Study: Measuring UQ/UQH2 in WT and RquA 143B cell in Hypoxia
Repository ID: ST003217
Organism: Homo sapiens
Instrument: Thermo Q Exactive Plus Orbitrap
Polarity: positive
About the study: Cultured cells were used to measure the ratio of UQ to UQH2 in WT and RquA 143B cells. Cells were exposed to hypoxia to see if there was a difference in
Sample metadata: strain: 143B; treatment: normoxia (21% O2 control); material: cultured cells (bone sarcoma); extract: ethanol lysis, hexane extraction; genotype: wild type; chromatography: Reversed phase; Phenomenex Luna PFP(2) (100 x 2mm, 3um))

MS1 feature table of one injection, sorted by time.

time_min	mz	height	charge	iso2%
0.86	774.509	1.8e5	-	-
0.86	788.038	1.4e5	-	-
0.86	789.458	1.1e5	-	-
0.86	857.579	5.3e4	-	-
0.86	880.589	5.1e4	-	-
0.86	831.554	4.5e4	-	-
0.86	775.525	8.3e4	-	-
0.86	817.476	5.5e4	-	-
0.86	771.035	4.3e4	-	-
0.87	886.510	6.8e4	-	-
0.87	828.554	5.2e4	-	-
0.87	746.042	4.3e4	-	-
0.87	749.536	7.4e4	-	-
0.87	815.539	6.9e4	-	-
0.87	614.621	9.8e4	1	-
0.87	610.592	5.9e4	-	-
0.88	854.550	8.1e4	1	-
0.88	868.476	7.5e4	-	-
0.88	850.490	8.9e4	1	-
0.88	637.499	7.2e4	-	-
0.88	846.489	6.5e4	-	-
0.88	729.540	5.9e4	-	-
0.88	885.554	5.0e4	-	-
0.88	910.538	4.1e4	-	-
0.88	691.549	9.4e4	-	-
0.88	863.517	7.4e4	-	-
0.88	761.215	6.5e4	-	-
0.88	765.551	7.5e4	-	-
0.88	729.548	5.0e4	-	-
0.88	824.577	4.2e4	1	-
0.88	821.628	1.3e5	-	-
0.88	768.264	4.5e4	-	-
0.89	734.353	1.0e5	-	-
0.89	802.573	8.3e4	-	-
0.89	838.641	8.0e4	-	-
0.89	760.958	6.4e4	-	-
0.89	805.047	4.4e4	-	-
0.89	860.640	5.2e4	-	-
0.90	680.489	1.4e5	-	-
0.90	647.456	9.9e4	1	-
0.91	713.443	6.0e4	-	-
0.91	729.417	6.0e4	-	-
0.91	852.497	7.5e4	-	-
0.91	862.511	6.6e4	-	-
0.91	846.493	4.8e4	-	-
0.91	888.563	6.1e4	-	-
0.92	786.486	4.7e4	-	-
0.92	816.567	6.5e4	-	-
0.92	858.491	4.6e4	-	-
0.93	702.417	4.8e4	-	-
0.93	722.456	1.0e5	-	-
0.93	685.394	6.4e4	1	-
0.93	669.420	8.3e4	1	-
0.93	822.629	7.4e4	-	-
0.93	862.500	6.7e4	-	-
0.93	800.548	5.5e4	-	-
0.93	789.046	5.3e4	-	-
0.94	734.842	8.9e4	-	-
0.94	723.474	4.8e4	-	-
0.94	905.594	4.7e4	-	-
0.94	772.066	4.5e4	-	-
0.94	853.493	4.2e4	-	-
0.94	793.050	4.1e4	-	-
0.94	822.476	5.9e4	-	-
0.95	760.809	1.6e5	1	-
0.95	761.876	1.1e5	-	-
0.95	605.543	9.4e4	-	-
0.95	775.545	6.7e4	-	-
0.95	755.547	8.4e4	-	-
0.95	822.605	6.4e4	-	-
0.95	816.573	6.1e4	-	-
0.95	802.575	6.1e4	-	-
0.95	885.537	4.3e4	-	-
0.95	860.643	4.1e4	-	-
0.95	603.411	8.3e4	-	-
0.95	734.787	6.1e4	-	-
0.96	803.541	5.7e4	-	-
0.96	774.558	1.2e5	-	-
0.96	625.393	9.4e4	1	-
0.96	759.049	5.3e4	-	-
0.96	741.544	1.0e5	-	-
0.96	797.604	6.7e4	-	-
0.96	641.366	1.5e5	1	-
0.96	614.624	1.3e5	-	-
0.96	632.636	9.4e4	-	-
0.96	606.552	5.8e4	-	-
0.97	708.544	1.1e5	-	-
0.97	838.639	8.0e4	-	-
0.97	768.264	4.4e4	-	-
0.97	862.513	6.7e4	-	-
0.98	775.554	5.8e4	-	-
0.98	800.548	4.9e4	-	-
0.98	634.413	1.5e5	1	-
0.98	765.558	7.1e4	-	-
0.98	804.573	6.9e4	-	-
0.98	759.050	6.0e4	-	-
0.98	689.534	5.8e4	-	-
0.98	802.552	5.6e4	-	-
0.99	845.534	7.4e4	-	-
0.99	797.590	6.7e4	-	-
0.99	749.547	6.1e4	-	-
0.99	851.496	4.2e4	-	-
0.99	760.811	1.5e5	1	-
0.99	862.500	6.9e4	-	-
0.99	888.559	6.0e4	-	-
0.99	857.577	4.3e4	-	-
0.99	760.956	8.0e4	-	-
0.99	868.479	6.4e4	-	-
0.99	688.524	1.1e5	-	-
0.99	804.563	7.6e4	-	-
0.99	734.788	4.6e4	-	-
1.00	822.476	6.5e4	-	-
1.00	863.518	5.2e4	-	-
1.00	792.035	7.6e4	-	-
1.00	797.602	5.9e4	-	-
1.00	775.551	4.6e4	-	-
1.00	768.265	4.6e4	-	-
1.01	799.666	1.2e5	-	-
1.01	802.567	7.4e4	-	-
1.01	774.565	9.6e4	-	-
1.01	761.213	7.1e4	-	-
1.01	775.539	7.1e4	-	-
1.01	765.560	7.4e4	-	-
1.01	851.493	4.6e4	-	-
1.02	644.494	9.0e4	-	-
1.02	729.543	4.6e4	-	-
1.02	864.526	4.1e4	-	-
1.02	863.528	4.2e4	-	-
1.03	816.565	5.1e4	-	-
1.03	928.498	4.6e4	-	-
1.03	786.299	4.3e4	-	-
1.03	722.571	5.9e4	-	-
1.03	749.545	5.5e4	-	-
1.03	858.482	4.9e4	-	-
1.03	800.551	5.1e4	-	-
1.04	774.570	1.0e5	-	-
1.04	768.265	5.3e4	-	-
1.04	887.558	9.2e4	-	-
1.04	814.537	7.0e4	-	-
1.04	822.629	5.6e4	-	-
1.04	830.579	6.9e4	-	-
1.04	722.559	5.8e4	-	-
1.04	734.843	7.8e4	-	-
1.04	618.347	5.1e4	-	-
1.04	789.046	4.9e4	-	-
1.05	772.062	5.1e4	-	-
1.05	886.521	6.6e4	-	-
1.05	768.431	6.0e4	-	-
1.05	600.467	8.1e4	-	-
1.05	759.045	4.7e4	-	-
1.06	793.050	4.0e4	-	-
1.06	786.486	8.6e4	-	-
1.06	802.554	5.9e4	-	-
1.06	853.500	4.3e4	-	-
1.06	768.265	6.0e4	-	-
1.06	805.559	4.5e4	-	-
1.06	735.303	4.2e4	-	-
1.07	798.596	1.7e5	-	-
1.07	856.594	9.0e4	-	-
1.07	888.552	4.8e4	-	-
1.07	765.565	7.6e4	-	-
1.07	774.545	1.0e5	-	-
1.07	862.501	6.1e4	-	-
1.07	830.561	6.0e4	-	-
1.07	822.452	5.7e4	-	-
1.08	869.493	4.2e4	-	-
1.08	813.673	8.1e4	-	-
1.08	886.525	6.0e4	-	-
1.08	786.485	8.6e4	-	-
1.08	888.564	4.2e4	-	-
1.09	625.518	5.7e4	-	-
1.09	768.321	4.5e4	-	-
1.09	776.047	4.4e4	-	-
1.10	722.559	5.8e4	-	-
1.10	863.517	4.9e4	-	-
1.10	830.577	6.6e4	-	-
1.10	765.553	6.5e4	-	-
1.10	862.512	5.9e4	-	-
1.10	797.596	7.0e4	-	-
1.10	784.042	6.1e4	-	-
1.10	822.477	5.4e4	-	-
1.10	759.048	4.6e4	-	-
1.10	803.542	4.5e4	-	-
1.10	606.551	4.0e4	-	-
1.11	888.567	5.2e4	-	-
1.11	601.519	4.8e4	-	-
1.11	853.491	4.3e4	-	-
1.11	816.571	5.5e4	-	-
1.11	805.559	4.3e4	-	-
1.11	813.674	8.6e4	-	-
1.11	868.487	5.3e4	-	-
1.12	793.050	4.5e4	-	-
1.12	664.443	6.5e4	-	-
1.12	830.562	5.5e4	-	-
1.12	768.321	4.4e4	-	-
1.12	863.505	4.1e4	-	-
1.12	800.691	5.8e4	-	-
1.12	800.672	5.9e4	1	-
1.12	816.566	5.1e4	-	-
1.12	828.549	4.7e4	-	-
